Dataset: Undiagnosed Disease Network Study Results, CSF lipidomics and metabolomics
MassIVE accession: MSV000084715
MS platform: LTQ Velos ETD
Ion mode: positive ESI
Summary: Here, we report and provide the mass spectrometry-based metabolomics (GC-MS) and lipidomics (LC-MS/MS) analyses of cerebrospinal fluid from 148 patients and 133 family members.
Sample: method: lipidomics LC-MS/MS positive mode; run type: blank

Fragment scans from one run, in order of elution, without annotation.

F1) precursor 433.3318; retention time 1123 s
85.1034 (39%)
127.1357 (67%)
141.1287 (65%)
148.9923 (18%)
275.1036 (100%)
289.1104 (85%)
293.1497 (25%)
307.2376 (20%)
320.8948 (10%)
322.9901 (5%)
373.0673 (6%)
375.1317 (5%)
397.2742 (3%)
415.1924 (14%)
416.3498 (16%)

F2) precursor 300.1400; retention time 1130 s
108.0999 (5%)
159.0496 (3%)
167.0618 (3%)
168.1846 (5%)
189.1867 (3%)
212.0246 (7%)
215.0394 (7%)
219.1195 (4%)
230.1806 (4%)
240.0549 (21%)
241.0569 (21%)
244.2630 (4%)
254.2660 (7%)
254.9453 (6%)
259.2880 (4%)
264.0431 (6%)
266.3096 (4%)
273.9411 (5%)
274.9001 (4%)
281.0877 (3%)
282.2352 (43%)
283.1770 (100%)

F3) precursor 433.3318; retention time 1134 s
85.0800 (45%)
127.0875 (69%)
141.0613 (81%)
149.0762 (25%)
275.0706 (100%)
289.0502 (86%)
293.2066 (25%)
307.2248 (21%)
320.9056 (10%)
322.8857 (6%)
348.0602 (4%)
349.0928 (3%)
373.1647 (9%)
375.2215 (5%)
397.2464 (3%)
415.1935 (18%)
416.2721 (13%)

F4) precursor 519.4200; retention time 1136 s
183.1306 (16%)
280.9265 (19%)
389.2777 (21%)
399.2211 (15%)
403.0581 (20%)
425.3859 (13%)
431.2716 (13%)
435.1993 (22%)
445.2935 (17%)
459.2467 (54%)
460.0683 (28%)
461.2036 (65%)
473.4108 (14%)
475.3789 (15%)
483.4246 (25%)
484.3194 (26%)
490.1400 (15%)
494.2485 (14%)
501.2403 (100%)
502.3426 (55%)
503.2699 (22%)
510.5807 (33%)

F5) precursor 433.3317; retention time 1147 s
85.0905 (40%)
99.0613 (21%)
127.1115 (68%)
141.1195 (76%)
149.0524 (25%)
275.0468 (100%)
289.2108 (81%)
293.1497 (25%)
307.2518 (30%)
320.9806 (8%)
322.9545 (5%)
345.1595 (3%)
373.1743 (7%)
375.0809 (8%)
397.2673 (5%)
415.3513 (15%)
416.3409 (12%)

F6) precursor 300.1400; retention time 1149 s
139.1720 (6%)
211.2121 (7%)
213.2328 (4%)
215.1352 (4%)
221.2161 (4%)
237.1795 (4%)
238.2120 (10%)
240.0803 (18%)
241.0891 (18%)
242.2301 (6%)
243.0313 (5%)
245.2008 (9%)
253.1535 (4%)
254.1863 (12%)
255.2393 (13%)
258.1382 (12%)
259.0819 (8%)
264.2412 (12%)
265.2011 (10%)
268.1994 (8%)
283.3495 (100%)
291.7539 (4%)

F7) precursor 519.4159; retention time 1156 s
195.0996 (17%)
329.1905 (12%)
359.3517 (12%)
376.9342 (14%)
387.3243 (12%)
389.3380 (14%)
419.2706 (11%)
429.1997 (18%)
432.2790 (11%)
434.2359 (28%)
443.1960 (17%)
457.2037 (13%)
459.1797 (57%)
460.2686 (37%)
461.1694 (81%)
462.0954 (13%)
475.1944 (25%)
476.7053 (16%)
477.5805 (13%)
484.2029 (17%)
501.2843 (100%)
502.3297 (49%)

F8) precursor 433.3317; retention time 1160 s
85.0984 (44%)
127.0876 (73%)
141.1050 (65%)
149.0565 (23%)
211.0947 (3%)
275.0917 (100%)
289.0758 (95%)
293.1527 (29%)
307.1595 (24%)
320.9386 (12%)
322.9637 (7%)
373.1488 (9%)
375.0465 (4%)
397.3046 (5%)
415.2122 (10%)
416.2519 (18%)

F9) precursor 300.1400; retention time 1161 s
95.0780 (4%)
154.0962 (3%)
168.0026 (5%)
204.0849 (4%)
215.0246 (3%)
223.0980 (6%)
240.1274 (6%)
241.1239 (11%)
242.2901 (5%)
245.1015 (15%)
258.1927 (14%)
264.2891 (4%)
265.2611 (6%)
268.3288 (5%)
272.1997 (5%)
280.1305 (3%)
282.2001 (45%)
283.0916 (100%)

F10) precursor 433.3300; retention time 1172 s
85.0837 (44%)
99.0526 (19%)
127.0648 (66%)
141.1018 (77%)
148.9869 (20%)
273.1640 (4%)
275.0455 (100%)
289.0696 (91%)
293.2183 (23%)
307.1910 (25%)
320.8705 (8%)
322.8378 (9%)
373.1006 (6%)
375.1094 (6%)
415.2214 (17%)
416.2563 (15%)

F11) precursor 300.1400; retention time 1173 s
99.1237 (15%)
167.0656 (4%)
168.0413 (10%)
168.8975 (5%)
179.2201 (10%)
225.1168 (21%)
225.8579 (5%)
240.0565 (16%)
241.1660 (14%)
242.1760 (14%)
252.1118 (4%)
256.0726 (11%)
258.1999 (19%)
259.0756 (8%)
265.2857 (10%)
282.2176 (51%)
283.1634 (100%)

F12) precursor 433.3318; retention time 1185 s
85.0427 (40%)
127.1169 (75%)
141.1348 (77%)
149.0077 (26%)
273.1598 (3%)
275.0533 (95%)
289.0908 (100%)
293.1639 (30%)
307.2834 (24%)
321.0632 (10%)
322.8348 (8%)
348.0496 (3%)
373.2924 (6%)
375.2223 (5%)
397.1857 (5%)
415.1791 (17%)
416.2984 (18%)

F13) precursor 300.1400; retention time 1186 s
125.1050 (1%)
128.0822 (1%)
179.0936 (1%)
199.9990 (1%)
211.1310 (1%)
215.1133 (1%)
225.0603 (1%)
226.1403 (1%)
237.1947 (1%)
240.1417 (2%)
241.2203 (2%)
242.9640 (2%)
244.9124 (3%)
254.0132 (2%)
254.8858 (2%)
256.0072 (1%)
258.1754 (1%)
259.0633 (2%)
282.1858 (7%)
283.1883 (20%)
291.7552 (1%)
300.1425 (100%)

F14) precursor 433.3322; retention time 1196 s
85.1001 (51%)
99.0678 (19%)
127.0910 (65%)
141.1258 (74%)
148.9573 (25%)
273.9741 (6%)
275.1352 (100%)
289.1094 (93%)
293.1988 (25%)
307.2269 (22%)
318.8737 (4%)
320.9144 (12%)
323.0025 (8%)
373.0862 (8%)
375.1320 (5%)
389.2233 (4%)
397.2681 (4%)
415.2869 (15%)
416.3181 (16%)

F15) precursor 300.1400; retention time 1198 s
110.0228 (10%)
123.1621 (8%)
137.1074 (14%)
168.1485 (11%)
189.2193 (4%)
198.1433 (5%)
210.8525 (8%)
212.1771 (7%)
215.0017 (13%)
240.1742 (18%)
241.0897 (13%)
242.1009 (11%)
243.1080 (5%)
244.9864 (10%)
250.1892 (5%)
252.2969 (4%)
255.1073 (6%)
258.1652 (9%)
265.2025 (10%)
282.2000 (70%)
283.1901 (100%)

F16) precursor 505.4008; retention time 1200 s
165.0504 (30%)
331.1650 (20%)
345.3105 (18%)
369.2678 (21%)
375.1925 (30%)
385.2397 (36%)
403.8134 (21%)
405.2525 (17%)
417.3180 (32%)
420.1801 (31%)
421.0331 (47%)
445.1820 (98%)
447.1920 (100%)
459.3206 (38%)
461.3996 (27%)
462.3842 (27%)
469.1824 (44%)
470.3352 (35%)
475.7304 (26%)
487.3663 (100%)
488.4556 (60%)
497.3799 (30%)

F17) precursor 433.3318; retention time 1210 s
85.0710 (40%)
127.0822 (67%)
141.0770 (76%)
149.0408 (18%)
275.0353 (100%)
287.9886 (4%)
289.1180 (87%)
293.1217 (27%)
307.1959 (22%)
320.8374 (13%)
322.9696 (5%)
344.9397 (5%)
349.0845 (4%)
373.2207 (5%)
375.0928 (9%)
389.2257 (4%)
415.2041 (12%)
416.2816 (18%)

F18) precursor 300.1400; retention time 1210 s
111.1477 (4%)
125.1549 (3%)
188.0850 (3%)
194.9332 (4%)
227.1692 (4%)
240.1642 (11%)
241.0396 (5%)
242.0952 (12%)
254.1597 (12%)
255.1046 (5%)
257.1440 (4%)
258.3091 (10%)
259.0986 (9%)
264.2504 (4%)
271.2273 (6%)
282.2753 (42%)
283.2514 (100%)

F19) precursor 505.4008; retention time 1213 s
363.3569 (8%)
369.1713 (8%)
385.1619 (7%)
387.2071 (14%)
391.1486 (9%)
417.2045 (16%)
420.0881 (16%)
421.0069 (40%)
442.0366 (9%)
444.3522 (11%)
445.2471 (24%)
447.1873 (54%)
447.9692 (13%)
461.1212 (16%)
462.0326 (8%)
469.2126 (8%)
470.2711 (17%)
486.4110 (10%)
487.5158 (78%)
488.4479 (55%)
493.4196 (8%)
497.1384 (100%)

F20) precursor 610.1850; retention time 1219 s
147.0660 (5%)
149.0452 (14%)
221.0849 (33%)
239.0957 (8%)
266.9997 (12%)
281.0519 (21%)
285.0104 (21%)
299.0623 (13%)
344.9773 (3%)
355.0706 (100%)
400.9855 (16%)
415.0378 (10%)
418.9962 (4%)

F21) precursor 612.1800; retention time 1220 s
147.0661 (7%)
149.0452 (21%)
221.0849 (37%)
222.0854 (9%)
223.0811 (15%)
239.0957 (9%)
266.9997 (10%)
268.9971 (9%)
281.0520 (17%)
282.0523 (7%)
283.0491 (15%)
285.0105 (18%)
286.0107 (6%)
287.0075 (14%)
299.0622 (11%)
301.0598 (8%)
355.0707 (61%)
356.0714 (37%)
357.0686 (100%)
400.9851 (6%)
402.9836 (19%)
417.0356 (13%)

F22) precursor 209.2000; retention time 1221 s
139.1407 (21%)
149.0150 (74%)
151.2003 (6%)
163.2067 (6%)
167.0639 (43%)
182.2253 (39%)
191.0528 (100%)

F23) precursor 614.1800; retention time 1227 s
149.0454 (10%)
151.0416 (6%)
221.0851 (15%)
222.0850 (9%)
223.0818 (19%)
241.0921 (6%)
281.0523 (8%)
282.0534 (6%)
283.0493 (16%)
285.0110 (6%)
287.0066 (7%)
301.0605 (9%)
355.0703 (18%)
356.0709 (23%)
357.0685 (100%)
358.0686 (42%)
359.0658 (62%)
402.9812 (7%)
403.9830 (7%)
404.9804 (9%)
417.0367 (8%)
419.0384 (8%)

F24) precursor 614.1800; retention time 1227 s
222.1226 (3%)
283.0362 (6%)
355.0329 (18%)
356.0396 (24%)
357.0271 (100%)
358.0214 (47%)
359.0219 (62%)
359.7392 (4%)
373.1400 (5%)
375.1080 (6%)
415.2753 (7%)
580.5967 (3%)
581.2081 (11%)
596.3193 (6%)
597.3103 (22%)

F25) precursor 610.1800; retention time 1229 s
149.0453 (9%)
221.0849 (23%)
239.0956 (7%)
266.9998 (5%)
281.0518 (15%)
285.0103 (8%)
299.0623 (9%)
355.0706 (100%)
400.9854 (9%)
415.0378 (10%)
489.0568 (4%)

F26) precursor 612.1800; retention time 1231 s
147.0661 (6%)
149.0448 (13%)
221.0846 (27%)
222.0852 (7%)
223.0813 (12%)
239.0940 (5%)
266.9988 (5%)
281.0521 (12%)
282.0523 (7%)
283.0489 (10%)
285.0101 (9%)
287.0076 (6%)
299.0617 (9%)
300.0650 (4%)
301.0605 (5%)
355.0706 (67%)
356.0710 (36%)
357.0684 (100%)
401.9868 (4%)
402.9831 (14%)
417.0350 (12%)
491.0544 (6%)

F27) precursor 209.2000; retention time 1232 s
100.1375 (13%)
139.1212 (29%)
148.9955 (75%)
151.1692 (7%)
163.1626 (5%)
167.0269 (49%)
181.1814 (4%)
182.2249 (50%)
191.0920 (100%)

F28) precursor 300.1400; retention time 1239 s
189.1289 (1%)
200.0135 (1%)
212.1046 (2%)
215.0353 (1%)
236.1644 (1%)
239.1546 (1%)
240.1608 (4%)
241.1258 (2%)
242.1977 (2%)
242.9841 (1%)
244.2304 (2%)
251.2529 (1%)
254.2705 (3%)
256.1419 (1%)
260.2098 (2%)
264.3207 (1%)
266.1464 (1%)
282.2767 (10%)
283.1403 (15%)
283.7568 (1%)
291.9049 (2%)
300.1366 (100%)

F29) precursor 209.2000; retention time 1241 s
100.1145 (10%)
121.0963 (5%)
139.1199 (30%)
149.0665 (87%)
151.1481 (6%)
153.1316 (11%)
163.2114 (5%)
167.0603 (57%)
181.1655 (4%)
191.0824 (100%)

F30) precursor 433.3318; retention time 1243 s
85.1076 (34%)
99.0744 (15%)
127.0598 (58%)
149.0337 (16%)
275.0931 (100%)
289.1160 (90%)
293.1018 (19%)
307.1750 (21%)
320.9366 (9%)
323.0026 (9%)
373.1584 (9%)
375.1135 (4%)
415.2997 (14%)
416.3119 (16%)

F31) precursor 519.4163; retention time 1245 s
255.1413 (14%)
311.2797 (12%)
361.0152 (13%)
387.2956 (13%)
403.3256 (12%)
407.3171 (26%)
428.8503 (11%)
434.1562 (33%)
435.0674 (21%)
437.1228 (12%)
445.2803 (18%)
457.3585 (11%)
459.3903 (53%)
460.2405 (13%)
461.1650 (60%)
475.1661 (21%)
477.2393 (11%)
483.3903 (32%)
501.4208 (100%)
502.3857 (52%)
510.3451 (20%)
511.0391 (12%)

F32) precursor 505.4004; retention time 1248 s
307.2804 (5%)
375.0946 (7%)
383.7414 (5%)
391.2974 (5%)
417.3665 (6%)
420.2683 (13%)
421.2050 (10%)
445.2248 (26%)
446.0378 (14%)
447.2188 (27%)
447.8891 (6%)
459.4199 (7%)
461.2600 (7%)
462.4289 (7%)
469.4938 (6%)
470.1858 (12%)
473.3093 (5%)
487.4940 (70%)
488.3904 (30%)
496.8389 (32%)
497.4935 (15%)
505.3998 (100%)

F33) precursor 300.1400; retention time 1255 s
168.1203 (5%)
176.1727 (4%)
197.1677 (5%)
229.0884 (3%)
240.1957 (10%)
241.1149 (17%)
245.0830 (5%)
254.2767 (5%)
255.2775 (5%)
256.2751 (5%)
258.1812 (5%)
259.0447 (11%)
282.2916 (46%)
283.2426 (100%)
283.8871 (6%)

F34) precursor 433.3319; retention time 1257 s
85.0716 (45%)
99.0893 (18%)
127.1290 (74%)
141.0797 (76%)
149.0413 (21%)
210.9472 (3%)
275.1029 (100%)
289.0927 (95%)
293.1535 (24%)
307.2419 (21%)
320.9540 (9%)
322.9742 (8%)
372.9964 (8%)
375.0729 (6%)
397.3121 (4%)
415.1733 (16%)
416.2083 (16%)

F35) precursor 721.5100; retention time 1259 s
221.0228 (15%)
418.1130 (13%)
515.4700 (19%)
521.5445 (15%)
575.5584 (15%)
591.4299 (20%)
593.3120 (12%)
605.4613 (12%)
636.3615 (11%)
639.4668 (15%)
647.9762 (12%)
661.3028 (43%)
663.0793 (30%)
671.4032 (14%)
674.2910 (13%)
676.1647 (16%)
677.6479 (14%)
683.3799 (18%)
691.4579 (13%)
703.5278 (100%)
704.4525 (65%)
708.1234 (20%)

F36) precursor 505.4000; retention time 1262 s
239.1724 (7%)
329.3016 (12%)
363.2254 (8%)
398.9244 (8%)
403.1351 (8%)
417.2747 (14%)
419.9277 (23%)
421.0183 (23%)
423.1128 (7%)
429.1668 (11%)
443.4186 (9%)
445.1604 (42%)
446.2735 (18%)
447.2573 (38%)
448.1253 (15%)
459.2286 (8%)
461.2189 (10%)
462.4313 (20%)
470.1791 (11%)
487.3914 (76%)
488.4212 (25%)
497.0819 (100%)

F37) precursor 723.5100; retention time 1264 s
309.1240 (7%)
379.2281 (5%)
449.0930 (5%)
469.3974 (4%)
565.4499 (5%)
593.2834 (5%)
603.2687 (4%)
608.3693 (4%)
638.0042 (13%)
638.8136 (4%)
649.1991 (11%)
661.4141 (4%)
662.4739 (4%)
663.3954 (49%)
664.3989 (84%)
665.0814 (18%)
665.6833 (4%)
687.1152 (5%)
704.2262 (6%)
705.4479 (100%)
706.4305 (66%)
707.1383 (4%)

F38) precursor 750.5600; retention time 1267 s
472.8145 (18%)
509.3127 (18%)
553.1116 (18%)
590.8373 (23%)
630.0876 (18%)
636.0914 (19%)
663.5873 (23%)
664.9143 (84%)
665.9601 (100%)
669.0123 (38%)
688.5424 (26%)
689.5834 (23%)
690.7731 (53%)
691.4645 (22%)
692.5769 (87%)
707.6230 (57%)
708.7339 (21%)
714.6595 (53%)
715.5359 (45%)
731.9727 (39%)
732.6688 (60%)
733.4893 (96%)

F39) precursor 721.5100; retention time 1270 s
406.1658 (14%)
423.0743 (19%)
437.3373 (19%)
487.1785 (21%)
521.3446 (17%)
533.3304 (25%)
591.3744 (15%)
603.3141 (51%)
619.2437 (15%)
636.1357 (52%)
636.9631 (17%)
647.3737 (22%)
650.2190 (45%)
661.3337 (42%)
663.3798 (57%)
677.4010 (30%)
679.3483 (26%)
685.5541 (32%)
702.6722 (17%)
703.5489 (100%)
704.6451 (44%)
712.2639 (22%)

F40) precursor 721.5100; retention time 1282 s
321.3640 (13%)
533.3834 (31%)
559.5268 (13%)
575.4609 (14%)
591.2937 (41%)
595.5212 (12%)
603.0187 (20%)
617.3618 (15%)
621.3622 (14%)
636.2603 (47%)
637.2139 (21%)
660.3725 (13%)
661.5147 (79%)
662.8035 (36%)
663.4664 (55%)
675.3251 (14%)
676.5787 (18%)
677.4477 (15%)
685.2456 (35%)
687.4202 (17%)
703.3586 (100%)
704.4052 (59%)

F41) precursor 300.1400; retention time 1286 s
152.1811 (8%)
189.1296 (15%)
199.0416 (5%)
214.9036 (8%)
237.1266 (12%)
240.9237 (9%)
241.7546 (18%)
244.2547 (8%)
245.1064 (5%)
256.1935 (7%)
259.2887 (6%)
264.3143 (5%)
282.2291 (84%)
283.1419 (100%)

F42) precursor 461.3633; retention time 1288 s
83.1175 (6%)
85.1213 (33%)
99.0934 (38%)
113.0999 (7%)
141.1332 (70%)
149.0249 (9%)
155.1366 (52%)
289.1163 (100%)
303.1342 (76%)
307.2405 (34%)
321.3026 (25%)
401.1641 (3%)
443.3194 (7%)
461.3595 (12%)

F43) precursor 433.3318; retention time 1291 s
85.1196 (41%)
99.1387 (16%)
127.0823 (56%)
141.0685 (65%)
149.0435 (19%)
208.9814 (3%)
273.7800 (5%)
275.1039 (85%)
289.1151 (100%)
293.1412 (27%)
307.1534 (20%)
321.0404 (6%)
323.0609 (7%)
373.1922 (5%)
375.0981 (4%)
397.1888 (4%)
415.2678 (17%)
416.2551 (19%)

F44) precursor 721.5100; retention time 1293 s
115.0675 (83%)
140.8912 (89%)
179.0455 (100%)
196.9743 (86%)
443.4979 (83%)

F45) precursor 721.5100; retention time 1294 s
373.2926 (25%)
415.3515 (15%)
533.4969 (21%)
571.9939 (19%)
573.2725 (15%)
575.2164 (19%)
591.4700 (14%)
617.4774 (21%)
633.6028 (16%)
636.4023 (77%)
637.1879 (25%)
639.4538 (15%)
647.7601 (30%)
661.4171 (62%)
662.3503 (18%)
663.2878 (62%)
677.2439 (18%)
685.5204 (52%)
686.4116 (20%)
703.0182 (56%)
703.7035 (100%)
704.7029 (27%)

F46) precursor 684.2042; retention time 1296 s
147.0660 (9%)
149.0453 (27%)
167.0559 (3%)
207.0330 (10%)
221.0850 (43%)
223.0644 (6%)
225.0435 (24%)
239.0958 (11%)
266.9998 (9%)
281.0519 (18%)
285.0105 (16%)
299.0623 (11%)
341.0187 (100%)
355.0708 (64%)
359.0295 (64%)
400.9857 (16%)
415.0375 (3%)
418.9964 (4%)
429.0899 (41%)
475.0049 (7%)

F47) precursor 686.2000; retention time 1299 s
149.0452 (26%)
207.0328 (11%)
221.0849 (51%)
222.0852 (16%)
223.0804 (18%)
225.0437 (25%)
239.0966 (13%)
281.0517 (17%)
299.0620 (10%)
341.0185 (71%)
342.0189 (42%)
343.0166 (80%)
355.0708 (66%)
356.0715 (39%)
357.0687 (72%)
359.0294 (43%)
360.0305 (21%)
361.0269 (47%)
402.9820 (13%)
429.0897 (50%)
430.0908 (37%)
431.0876 (100%)

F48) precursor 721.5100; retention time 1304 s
255.2532 (2%)
325.3245 (2%)
445.1331 (2%)
465.3334 (2%)
493.4181 (2%)
533.3540 (2%)
590.5476 (2%)
591.3657 (2%)
607.5344 (2%)
633.5228 (3%)
635.7223 (3%)
636.3720 (12%)
637.1887 (5%)
645.3250 (2%)
661.4388 (16%)
662.2934 (3%)
663.3644 (15%)
685.3923 (4%)
703.1946 (12%)
703.8445 (5%)
704.5662 (7%)
721.5117 (100%)

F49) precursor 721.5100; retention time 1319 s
349.2652 (13%)
465.4268 (20%)
483.2812 (15%)
521.5173 (13%)
551.6055 (18%)
559.2402 (14%)
591.4658 (17%)
595.4308 (15%)
636.4230 (59%)
637.3143 (15%)
647.4146 (13%)
658.7519 (18%)
661.4102 (62%)
663.2360 (62%)
675.5124 (29%)
677.6627 (15%)
678.7405 (12%)
685.2339 (45%)
702.7754 (22%)
703.4897 (100%)
704.4990 (40%)
712.3786 (11%)

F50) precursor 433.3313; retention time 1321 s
85.0899 (42%)
99.1001 (19%)
127.0880 (66%)
141.0976 (68%)
149.0853 (18%)
275.0721 (100%)
289.1035 (89%)
293.1402 (23%)
307.2099 (21%)
320.8857 (8%)
322.9633 (5%)
373.0111 (6%)
375.0909 (7%)
397.3932 (3%)
415.3496 (14%)
416.2206 (14%)

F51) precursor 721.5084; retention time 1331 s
409.1094 (18%)
465.3813 (21%)
483.4942 (14%)
589.2891 (33%)
591.3713 (28%)
595.2586 (23%)
603.3460 (14%)
609.3226 (16%)
617.2402 (15%)
636.1862 (48%)
636.9272 (40%)
639.1962 (27%)
654.8041 (14%)
661.0500 (51%)
661.6639 (64%)
663.3782 (68%)
677.2998 (32%)
685.2883 (53%)
691.7349 (21%)
702.5572 (26%)
703.5258 (100%)
704.4932 (27%)

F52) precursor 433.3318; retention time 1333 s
85.1084 (40%)
127.0754 (73%)
141.0696 (79%)
149.0003 (21%)
275.0688 (100%)
289.1459 (83%)
293.0734 (30%)
307.1249 (20%)
320.8885 (7%)
323.0302 (6%)
345.2425 (3%)
373.2115 (7%)
375.1121 (5%)
397.1018 (4%)
415.2950 (16%)
416.2874 (18%)
424.4012 (3%)

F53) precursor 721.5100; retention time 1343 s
463.3224 (10%)
465.2943 (10%)
491.1342 (12%)
521.2349 (11%)
537.4858 (13%)
545.3713 (11%)
553.3201 (10%)
591.3865 (21%)
627.6332 (11%)
633.3746 (12%)
636.3546 (37%)
660.6601 (14%)
661.5148 (49%)
663.2083 (54%)
664.0905 (11%)
664.9766 (10%)
677.6941 (11%)
685.4314 (24%)
702.7553 (20%)
703.5016 (100%)
704.4655 (26%)
709.7994 (12%)

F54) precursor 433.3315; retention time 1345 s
99.1093 (21%)
127.0741 (73%)
141.0812 (85%)
149.0203 (25%)
167.0179 (4%)
275.1279 (97%)
287.2798 (3%)
289.0762 (100%)
293.1281 (21%)
307.1611 (23%)
320.8676 (12%)
322.9576 (8%)
348.9099 (3%)
373.1864 (7%)
375.0065 (7%)
387.3867 (3%)
415.2268 (17%)
416.2351 (14%)

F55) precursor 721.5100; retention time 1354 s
135.8445 (84%)
182.0023 (86%)
232.0110 (100%)
504.6606 (98%)
524.3592 (82%)
605.4507 (94%)

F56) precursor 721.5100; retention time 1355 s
327.2635 (11%)
351.1611 (13%)
383.0868 (11%)
519.4334 (11%)
533.0422 (14%)
543.5096 (11%)
591.4047 (19%)
595.2775 (11%)
636.1906 (66%)
636.9758 (20%)
639.5585 (13%)
646.3679 (11%)
647.6503 (15%)
660.8307 (25%)
661.4479 (75%)
662.3271 (14%)
663.3052 (61%)
677.4462 (13%)
685.3209 (34%)
702.1181 (15%)
703.4616 (100%)
704.4630 (32%)

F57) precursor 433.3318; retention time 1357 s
85.0848 (48%)
99.1388 (21%)
127.0752 (77%)
141.0866 (92%)
148.9880 (19%)
167.0695 (4%)
273.8396 (4%)
275.0854 (100%)
288.2653 (8%)
289.1271 (100%)
293.1490 (27%)
307.1975 (22%)
320.9637 (10%)
322.8944 (8%)
373.2211 (6%)
375.3707 (6%)
397.1469 (5%)
415.2640 (15%)
416.2070 (13%)

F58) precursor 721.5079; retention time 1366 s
307.2973 (13%)
377.2482 (13%)
465.3682 (12%)
469.4236 (23%)
514.0649 (12%)
523.4459 (12%)
537.6071 (14%)
566.7809 (13%)
591.2604 (17%)
595.2311 (13%)
601.3005 (13%)
633.3208 (14%)
636.2116 (66%)
647.4773 (20%)
661.4686 (84%)
663.1815 (70%)
677.1312 (32%)
679.2147 (20%)
685.3282 (35%)
686.1164 (18%)
703.3813 (100%)
704.4412 (32%)

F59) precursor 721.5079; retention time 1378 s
341.3383 (9%)
344.1599 (9%)
465.2060 (18%)
573.5025 (9%)
591.3939 (13%)
605.4861 (9%)
607.5231 (10%)
632.8779 (11%)
635.3364 (10%)
636.3856 (47%)
637.1926 (11%)
647.3865 (11%)
658.2691 (11%)
661.3865 (63%)
662.2441 (10%)
663.5074 (50%)
677.8132 (9%)
685.3927 (14%)
686.4022 (19%)
691.5178 (8%)
703.3676 (100%)
704.6301 (24%)

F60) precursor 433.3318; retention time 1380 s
99.1287 (22%)
127.1258 (78%)
141.1096 (71%)
149.0620 (22%)
211.1132 (3%)
275.1568 (98%)
289.1001 (100%)
293.1460 (26%)
307.2242 (21%)
318.9884 (3%)
320.9353 (13%)
322.9367 (6%)
373.1650 (8%)
375.0652 (7%)
397.1842 (4%)
415.2498 (12%)
416.2700 (16%)

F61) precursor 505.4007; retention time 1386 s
253.0187 (6%)
289.1031 (5%)
303.1771 (7%)
329.2788 (16%)
330.2036 (9%)
332.8797 (8%)
361.3003 (8%)
375.1836 (6%)
383.0719 (10%)
385.1798 (9%)
387.3419 (9%)
415.0287 (7%)
418.3900 (6%)
421.1363 (23%)
445.1574 (24%)
446.5087 (18%)
447.3520 (12%)
448.2631 (6%)
469.4455 (6%)
487.4188 (35%)
488.3937 (30%)
496.9246 (100%)

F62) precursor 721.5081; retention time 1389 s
109.0806 (68%)
112.9267 (84%)
134.0231 (82%)
144.1274 (96%)
174.0675 (100%)
181.0446 (88%)
244.0483 (80%)
245.1979 (97%)
267.2490 (89%)
287.3609 (88%)
348.0445 (91%)
388.0053 (96%)

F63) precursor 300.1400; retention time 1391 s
95.0142 (6%)
124.9717 (9%)
152.1382 (8%)
164.0847 (7%)
199.1781 (6%)
240.1023 (22%)
241.1516 (23%)
242.0766 (9%)
242.8990 (19%)
245.1594 (6%)
254.2131 (11%)
255.2086 (14%)
265.1728 (15%)
275.1994 (10%)
282.2863 (96%)
283.2067 (100%)
